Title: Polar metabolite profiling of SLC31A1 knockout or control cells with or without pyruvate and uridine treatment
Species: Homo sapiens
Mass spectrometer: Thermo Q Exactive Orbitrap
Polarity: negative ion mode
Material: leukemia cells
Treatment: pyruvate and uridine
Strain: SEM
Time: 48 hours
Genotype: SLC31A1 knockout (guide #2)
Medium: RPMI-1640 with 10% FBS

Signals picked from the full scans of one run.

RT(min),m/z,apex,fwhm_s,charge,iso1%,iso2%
7.25,260.054,1.3e5,18,-,-,-
7.26,172.033,5.8e5,24,-,-,-
7.26,183.000,3.0e5,42,-,-,-
7.26,107.024,3.0e5,18,-,-,-
7.26,189.021,2.5e5,18,-,-,-
7.26,530.120,2.1e5,12,-,-,-
7.26,241.036,1.3e5,45,-,-,-
7.26,293.176,1.0e5,43,-,-,-
7.26,276.073,9.8e4,42,-,-,-
7.26,139.005,9.0e4,9,-,-,-
7.26,156.996,8.8e4,9,-,-,-
7.28,375.075,1.2e6,16,1,15,-
7.28,259.046,7.8e5,40,-,-,-
7.28,248.078,1.6e5,48,-,-,-
7.28,375.074,1.5e6,19,1,12,-
7.28,206.031,1.2e6,30,1,7,-
7.28,218.036,1.1e6,15,-,-,-
7.28,170.994,4.8e5,21,-,-,-
7.28,374.078,4.4e5,16,-,-,-
7.28,71.014,3.9e5,4,-,-,-
7.28,233.047,3.8e5,21,-,-,-
7.28,297.047,3.6e5,17,1,13,-
7.28,368.010,3.1e5,33,-,-,-
7.28,301.069,1.9e5,20,-,-,-
7.28,127.040,1.7e5,42,-,-,-
7.28,251.077,1.5e5,6,-,-,-
7.28,197.995,1.5e5,18,-,-,-
7.28,279.036,1.4e5,12,-,-,-
7.28,253.002,1.2e5,4,-,-,-
7.28,202.044,1.1e5,15,-,-,-
7.28,229.083,9.0e4,12,-,-,-
7.28,227.202,8.6e4,9,-,-,-
7.28,505.103,8.4e4,36,-,-,-
7.28,475.089,8.3e4,9,-,-,-
7.28,131.016,7.8e4,7,-,-,-
7.28,284.268,7.8e4,36,-,-,-
7.28,112.040,7.6e4,6,-,-,-
7.28,480.089,7.1e4,27,-,-,-
7.30,476.086,2.7e5,21,-,-,-
7.31,190.094,1.5e6,15,-,-,-
7.31,106.023,1.2e6,18,-,-,-
7.31,350.976,9.5e5,3,1,15,12
7.31,112.988,7.2e5,34,-,-,-
7.31,121.041,1.6e5,40,-,-,-
7.31,228.013,1.5e5,4,-,-,-
7.31,251.041,1.3e5,17,-,-,-
7.31,181.014,1.1e5,10,-,-,-
7.31,173.046,8.4e4,10,-,-,-
7.31,195.051,7.5e4,7,-,-,-
7.31,394.758,7.4e4,4,-,-,-
7.33,345.083,3.1e5,31,1,24,-
7.33,212.002,1.7e5,49,-,-,-
7.33,219.015,1.0e5,6,-,-,-
7.33,135.986,9.6e4,31,-,-,-
7.36,131.018,1.8e5,7,-,-,-
7.36,189.091,1.2e5,10,-,-,-
7.36,156.001,1.0e5,27,-,-,-
7.36,105.048,9.4e4,6,-,-,-
7.36,366.970,9.2e4,24,-,-,-
7.38,478.099,9.0e4,18,-,-,-
7.38,790.943,1.4e6,6,-,-,-
7.38,276.988,7.5e5,3,-,-,-
7.38,260.993,5.5e5,3,1,12,-
7.38,122.991,4.9e5,33,-,-,-
7.38,164.989,4.1e5,46,-,-,-
7.38,273.976,3.6e5,3,-,-,-
7.38,303.975,3.4e5,3,-,-,-
7.38,275.979,3.3e5,3,-,-,-
7.38,135.056,2.6e5,58,-,-,-
7.38,261.980,2.1e5,4,-,-,-
7.38,351.979,1.9e5,3,-,-,-
7.38,96.977,1.8e5,40,-,-,-
7.38,425.057,1.6e5,22,-,-,-
7.38,416.947,1.4e5,9,-,-,-
7.38,129.030,1.4e5,28,-,-,-
7.38,237.125,1.3e5,42,-,-,-
7.38,352.971,1.2e5,4,-,-,-
7.38,277.994,1.2e5,4,-,-,-
7.38,225.004,1.2e5,9,-,-,-
7.38,449.058,1.0e5,15,-,-,-
7.38,216.051,9.6e4,6,-,-,-
7.38,185.969,9.3e4,9,-,-,-
7.38,404.044,9.3e4,20,-,-,-
7.38,391.572,8.5e4,9,-,-,-
7.38,221.067,8.4e4,6,-,-,-
7.38,321.985,8.2e4,4,-,-,-
7.41,157.123,2.5e5,64,-,-,-
7.41,213.041,2.0e5,55,-,-,-
7.41,154.003,1.6e5,11,-,-,-
7.41,118.015,1.6e5,39,-,-,-
7.41,784.155,1.0e5,15,-,-,-
7.41,151.994,9.9e4,30,-,-,-
7.41,347.026,8.9e4,26,-,-,-
7.41,134.025,8.5e4,7,-,-,-
7.43,503.086,7.7e4,24,-,-,-
7.43,257.030,1.4e6,19,1,10,-
7.43,102.020,4.6e5,60,-,-,-
7.43,479.085,3.6e5,25,-,-,-
7.43,320.043,2.3e5,20,-,-,-
7.43,84.009,9.4e4,24,-,-,-
7.43,142.051,8.9e4,6,-,-,-
7.43,256.023,8.9e4,10,-,-,-
7.43,132.030,8.7e4,9,-,-,-
7.43,140.024,7.7e4,6,-,-,-
7.45,364.053,1.6e5,23,-,-,-
7.45,474.087,1.5e5,18,1,46,-
7.46,87.009,1.1e6,24,-,-,-
7.46,149.046,7.5e5,24,-,-,-
7.46,71.014,4.1e5,10,-,-,-
7.46,131.018,2.9e5,6,-,-,-
7.46,330.047,1.9e5,25,-,-,-
7.46,398.058,1.1e5,24,-,-,-
7.46,242.176,1.0e5,49,-,-,-
7.46,185.112,1.0e5,24,-,-,-
7.46,115.040,1.0e5,26,-,-,-
7.46,167.035,9.8e4,18,-,-,-
7.46,251.997,8.5e4,17,-,-,-
7.46,139.005,7.5e4,9,-,-,-
7.48,478.100,8.3e4,11,-,-,-
7.48,162.041,8.6e5,33,-,-,-
7.48,76.970,4.1e5,43,-,-,-
7.48,401.057,2.5e5,34,-,-,-
7.48,323.044,2.4e5,19,-,-,-
7.48,406.044,2.0e5,12,-,-,-
7.48,405.068,1.8e5,12,-,-,-
7.48,166.054,1.8e5,37,-,-,-
7.48,199.991,1.7e5,57,-,-,-
7.48,197.977,1.6e5,23,-,-,-
7.48,393.068,1.6e5,34,-,-,-
7.48,155.035,1.4e5,46,-,-,-
7.48,198.986,1.3e5,48,-,-,-
7.48,157.014,1.2e5,20,-,-,-
7.48,475.089,1.1e5,9,-,-,-
7.48,168.013,9.7e4,22,-,-,-
7.48,408.059,8.3e4,14,-,-,-
7.48,294.083,8.2e4,5,-,-,-
7.48,417.047,8.1e4,5,-,-,-
7.48,215.056,7.7e4,8,-,-,-
7.48,263.058,7.4e4,6,-,-,-
7.48,381.032,7.2e4,21,-,-,-
7.50,575.108,1.7e5,17,1,30,-
7.50,593.118,1.4e5,17,1,28,-
7.50,523.074,1.1e5,12,-,-,-
7.50,407.063,9.0e4,6,-,-,-
7.51,382.063,2.7e5,21,-,-,-
7.51,91.022,2.3e5,36,-,-,-
7.51,197.996,1.3e5,17,-,-,-
7.51,272.944,1.2e5,14,-,-,-
7.51,304.048,1.1e5,23,-,-,-
7.51,293.069,7.4e4,11,-,-,-
7.53,110.025,3.5e5,61,-,-,-
7.53,127.999,3.0e5,46,-,-,-
7.53,229.035,3.0e5,17,-,-,-
7.53,262.057,2.4e5,23,-,-,-
7.53,341.975,2.3e5,18,-,-,-
7.53,331.049,1.8e5,42,-,-,-
7.53,390.049,1.6e5,24,-,-,-
7.53,325.998,1.5e5,17,-,-,-
7.53,375.057,1.5e5,27,-,-,-
7.53,419.064,1.4e5,17,-,-,-
7.53,301.056,1.2e5,27,-,-,-
7.53,505.064,1.2e5,10,-,-,-
7.53,171.139,1.1e5,39,-,-,-
7.53,270.946,1.0e5,14,-,-,-
7.53,200.986,9.3e4,18,-,-,-
7.53,349.059,9.2e4,37,-,-,-
7.53,437.074,9.0e4,21,-,-,-
7.53,211.025,8.4e4,8,-,-,-
7.53,405.048,8.1e4,11,-,-,-
7.53,408.047,7.8e4,12,-,-,-
7.55,403.061,2.2e5,18,-,-,-
7.56,95.980,2.2e5,43,-,-,-
7.56,169.051,1.5e5,33,-,-,-
7.56,571.077,1.2e5,12,-,-,-
7.56,129.039,8.8e4,11,-,-,-
7.58,275.002,2.2e5,24,-,-,-
7.58,74.025,1.7e5,58,-,-,-
7.58,153.990,1.4e5,14,-,-,-
7.58,115.076,9.2e4,17,-,-,-
7.58,171.103,8.6e4,24,-,-,-
7.61,153.031,1.9e5,64,-,-,-
7.61,272.089,1.2e5,18,-,-,-
7.61,199.170,1.0e5,20,-,-,-
7.61,185.969,8.1e4,9,-,-,-
7.63,219.175,2.2e5,48,-,-,-
7.63,189.052,2.1e5,30,-,-,-
7.63,130.051,1.3e5,39,-,-,-
7.63,151.997,1.3e5,15,-,-,-
7.63,145.051,1.2e5,40,-,-,-
7.63,216.051,9.9e4,17,-,-,-
7.63,164.057,8.5e4,15,-,-,-
7.66,80.965,1.3e6,42,-,-,-
7.66,179.056,1.9e5,29,-,-,-
7.66,143.108,1.5e5,61,-,-,-
7.66,381.079,1.4e5,17,-,-,-
7.66,154.003,1.3e5,15,-,-,-
7.66,392.092,1.3e5,20,1,14,-
7.66,387.058,7.6e4,6,-,-,-
7.66,388.089,7.4e4,14,-,-,-
7.68,433.080,1.4e6,12,1,13,-
7.68,381.049,1.1e6,11,-,-,-
7.68,363.074,5.7e5,8,1,16,24
7.68,362.042,5.5e5,10,-,-,-
7.68,106.996,4.8e5,55,-,-,-
7.68,319.067,4.5e5,26,-,-,-
7.68,362.055,4.4e5,12,-,-,-
7.68,378.049,3.8e5,11,-,-,-
7.68,477.069,3.7e5,12,1,24,-
7.68,223.046,3.0e5,18,-,-,-
7.68,495.080,3.0e5,9,-,-,-
7.68,432.084,2.9e5,15,-,-,-
7.68,86.025,2.9e5,51,-,-,-
7.68,419.083,2.9e5,23,1,24,-
7.68,376.050,2.6e5,12,-,-,-
7.68,380.052,2.4e5,11,-,-,-
7.68,351.075,2.0e5,11,1,28,-
7.68,445.100,1.8e5,21,-,-,-
7.68,465.070,1.8e5,10,-,-,-
7.68,111.020,1.8e5,20,-,-,-
7.68,407.084,1.8e5,20,-,-,-
7.68,362.079,1.7e5,6,-,-,-
7.68,234.062,1.7e5,12,-,-,-
7.68,333.083,1.6e5,31,1,10,44
7.68,277.044,1.2e5,6,-,-,-
7.68,402.992,1.2e5,9,-,-,-
7.68,112.004,1.1e5,32,-,-,-
7.68,337.059,1.1e5,6,-,-,-
7.68,377.053,1.1e5,14,-,-,-
7.68,379.069,1.1e5,21,-,-,-
7.68,205.035,1.0e5,18,-,-,-
7.68,345.028,1.0e5,14,-,-,-
7.68,305.069,9.0e4,9,-,-,-
7.68,397.009,9.0e4,16,-,-,-
7.68,475.054,8.9e4,11,-,-,-
7.68,336.075,8.6e4,8,-,-,-
7.68,354.012,8.1e4,12,-,-,-
7.68,142.051,7.6e4,14,-,-,-
7.70,391.089,6.3e5,21,-,-,-
7.70,295.068,2.4e5,14,-,-,-
7.70,419.086,2.0e5,24,1,36,-
7.70,229.959,1.5e5,18,-,-,-
7.71,191.056,5.7e5,12,-,-,-
7.71,165.019,3.4e5,52,-,-,-
7.71,262.018,1.9e5,11,-,-,-
7.71,153.067,1.7e5,17,-,-,-
7.71,154.004,1.4e5,8,-,-,-
7.71,277.145,1.3e5,9,-,-,-
7.71,255.063,1.3e5,12,-,-,-
7.71,87.045,1.2e5,17,-,-,-
7.71,192.040,1.1e5,20,-,-,-
7.71,405.086,8.9e4,21,-,-,-
7.73,353.009,4.9e5,11,-,-,-
7.73,337.078,9.9e4,14,-,-,-
7.73,327.047,3.0e5,9,1,20,-
7.73,305.024,1.6e5,9,-,-,-
7.73,173.046,1.4e5,15,-,-,-
7.73,287.053,1.3e5,12,-,-,-
7.73,129.056,1.0e5,18,-,-,-
7.73,321.065,7.9e4,15,-,-,-
7.75,449.075,1.7e5,12,-,-,-
7.75,390.076,1.2e5,14,-,-,-
7.76,160.992,8.6e5,20,-,-,-
7.76,276.041,6.6e5,12,-,-,-
7.76,133.014,4.7e5,34,-,-,-
7.76,93.035,2.0e5,43,-,-,-
7.76,197.996,1.3e5,6,-,-,-
7.76,395.064,1.3e5,15,-,-,-
7.76,417.068,1.2e5,17,-,-,-
7.76,421.080,9.2e4,12,-,-,-
7.76,200.057,8.4e4,11,-,-,-
7.76,189.041,8.3e4,6,-,-,-
7.76,328.014,8.1e4,9,-,-,-
7.76,247.995,7.8e4,9,-,-,-
7.78,380.065,1.9e5,10,-,-,-
7.78,71.014,4.8e5,20,-,-,-
7.78,349.015,2.9e5,10,1,10,-
7.78,283.067,1.9e5,24,-,-,-
7.78,266.999,1.5e5,15,-,-,-
7.78,459.099,1.3e5,19,-,-,-
7.78,435.079,1.3e5,33,-,-,-
7.78,335.016,1.3e5,8,-,-,-
7.78,361.058,1.2e5,12,-,-,-
7.78,258.023,1.2e5,9,-,-,-
7.78,315.034,1.1e5,30,-,-,-
7.78,397.063,1.0e5,13,-,-,-
7.78,395.045,7.6e4,12,-,-,-
7.80,389.073,5.7e5,30,-,-,-
7.80,425.094,2.0e5,22,1,25,-
7.81,291.053,8.6e5,10,1,9,-
7.81,163.017,6.8e5,6,-,-,-
7.81,278.041,2.0e5,13,1,31,-
7.81,441.089,1.5e5,21,-,-,-
7.81,309.047,1.4e5,5,-,-,-
7.81,231.032,9.6e4,7,-,-,-
7.81,413.095,8.5e4,9,-,-,-
7.83,366.073,7.1e5,7,-,-,-
7.83,290.057,2.3e5,9,-,-,-
7.83,185.987,1.5e5,51,-,-,-
7.83,339.057,9.0e4,7,-,-,-
7.83,365.084,8.6e4,6,-,-,-
7.83,83.762,7.9e4,6,-,-,-
7.83,535.054,7.6e4,10,-,-,-
7.85,446.991,5.2e5,7,1,28,-
7.86,369.014,1.5e6,9,1,14,-
7.86,162.970,7.5e5,12,-,-,-
7.86,201.052,7.2e5,12,-,-,-
7.86,167.021,4.6e5,10,-,-,-
7.86,163.082,4.2e5,6,-,-,-
7.86,267.072,2.8e5,6,-,-,-
7.86,124.988,2.1e5,22,-,-,-
7.86,73.029,2.0e5,9,-,-,-
7.86,247.063,1.7e5,9,-,-,-
7.86,189.021,1.7e5,14,-,-,-
7.86,222.981,1.1e5,4,-,-,-
7.88,394.009,1.1e5,12,-,-,-
7.88,185.009,1.0e6,16,-,-,-
7.88,211.001,6.0e5,9,-,-,-
7.88,105.008,5.8e5,10,-,-,-
7.88,103.000,5.2e5,9,-,-,-
7.88,515.035,3.7e5,6,1,22,-
7.88,373.062,2.5e5,12,-,-,-
7.88,220.984,2.1e5,10,-,-,-
7.88,144.002,1.7e5,10,-,-,-
7.88,359.084,9.6e4,7,-,-,-
7.88,381.067,8.1e4,9,-,-,-
7.88,323.026,7.8e4,3,-,-,-
7.90,418.996,2.0e5,9,1,15,-
7.91,329.073,1.4e6,9,1,15,-
7.91,336.062,1.3e6,9,-,-,-
7.91,263.058,1.0e6,7,1,13,-
7.91,112.988,4.4e5,25,-,-,-
7.91,377.073,3.1e5,15,-,-,-
7.91,369.086,3.0e5,9,1,9,-
7.91,354.069,2.7e5,4,-,-,-
7.91,371.030,2.7e5,6,-,-,-
7.91,103.032,2.4e5,7,-,-,-
7.91,365.014,1.7e5,12,-,-,-
7.91,372.078,1.5e5,4,-,-,-
7.91,447.078,1.3e5,4,-,-,-
7.91,393.068,1.2e5,4,-,-,-
7.91,325.058,1.2e5,7,-,-,-
7.91,383.084,9.1e4,9,-,-,-
7.91,256.046,9.0e4,6,-,-,-
7.91,352.057,8.7e4,15,-,-,-
7.93,338.078,3.7e5,8,-,-,-
7.93,249.042,3.1e5,9,-,-,-
7.93,134.988,1.4e6,7,-,-,-
7.93,341.019,1.1e6,7,1,14,-
7.93,321.046,8.2e5,13,-,-,-
7.93,487.040,3.8e5,7,1,20,15
7.93,230.067,3.5e5,27,-,-,-
7.93,189.004,3.0e5,22,-,-,-
7.93,197.808,2.6e5,12,-,-,-
7.93,212.057,2.0e5,12,-,-,-
7.93,353.036,1.7e5,13,-,-,-
7.93,351.056,1.5e5,12,-,-,-
7.93,393.048,1.1e5,6,-,-,-
7.95,343.035,1.5e5,9,1,29,-
7.95,307.012,7.7e4,7,-,-,-
7.96,316.991,1.5e6,10,1,9,7
7.96,459.045,3.9e5,7,1,20,-
7.96,192.989,3.8e5,6,-,-,-
7.96,141.019,2.8e5,10,-,-,-
7.96,195.811,2.7e5,12,-,-,-
7.96,363.094,2.3e5,10,-,-,-
7.96,198.986,1.8e5,6,-,-,-
7.96,101.005,1.8e5,6,-,-,-
7.96,229.035,1.7e5,7,-,-,-
7.96,293.069,1.7e5,10,-,-,-
7.96,431.051,1.6e5,6,-,-,-
7.96,280.983,1.5e5,4,-,-,-
7.96,288.976,1.2e5,6,-,-,-
7.96,404.060,1.1e5,6,-,-,-
7.98,313.024,1.3e6,5,1,13,-
7.98,295.013,3.8e5,4,1,13,-
7.98,391.002,1.7e5,9,-,-,-
7.98,325.024,7.4e4,7,-,-,-
7.98,213.982,3.8e5,57,-,-,-
7.98,326.073,1.9e5,4,-,-,-
7.98,357.068,1.7e5,7,-,-,-
7.98,244.023,1.5e5,6,-,-,-
7.98,331.088,1.4e5,4,-,-,-
7.98,283.046,1.3e5,4,-,-,-
7.98,325.999,1.1e5,4,-,-,-
7.98,227.202,1.0e5,4,-,-,-
7.98,292.087,1.0e5,4,-,-,-
8.01,249.025,1.1e6,48,1,11,-
8.01,310.050,8.5e5,20,-,-,-
8.01,155.000,7.3e5,18,-,-,-
8.01,189.041,4.1e5,12,-,-,-
8.01,152.996,3.5e5,16,-,-,-
8.01,273.073,3.0e5,9,-,-,-
8.01,291.072,2.1e5,4,-,-,-
8.01,322.049,1.3e5,33,-,-,-
8.01,229.986,1.2e5,6,-,-,-
8.01,337.017,1.1e5,6,-,-,-
8.01,485.030,1.0e5,7,-,-,-
8.01,322.980,1.0e5,3,-,-,-
8.03,322.994,1.3e5,7,-,-,-
8.03,135.072,9.0e5,9,-,-,-
